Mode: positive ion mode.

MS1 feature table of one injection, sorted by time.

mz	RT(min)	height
111.348	12.24	2.0e0
142.992	12.25	1.5e1
128.950	12.26	2.0e1
154.966	12.26	2.0e1
435.777	12.27	2.0e0
169.971	12.28	5.4e0
102.131	12.28	5.1e0
159.966	12.29	1.5e1
112.964	12.29	1.2e1
115.968	12.30	2.9e1
523.359	12.30	1.8e1
145.954	12.30	1.7e1
393.321	12.30	8.6e0
165.988	12.30	1.9e1
114.018	12.30	7.1e0
161.976	12.30	5.1e0
459.345	12.30	4.1e0
113.144	12.30	3.0e0
413.818	12.30	2.1e0
130.968	12.31	2.0e1
112.343	12.31	4.1e0
101.968	12.31	4.1e0
579.277	12.32	1.5e1
110.523	12.32	6.1e0
112.107	12.33	3.3e0
241.885	12.34	2.5e1
295.885	12.35	3.0e0
113.967	12.36	3.8e1
159.968	12.36	9.6e0
137.966	12.37	1.7e1
579.269	12.37	4.1e0
103.968	12.37	4.1e0
148.954	12.37	3.0e0
112.418	12.37	3.0e0
147.962	12.38	6.1e0
420.769	12.39	2.0e0
231.929	12.39	2.0e0
130.967	12.40	1.6e1
124.955	12.40	6.5e0
100.965	12.41	8.0e0
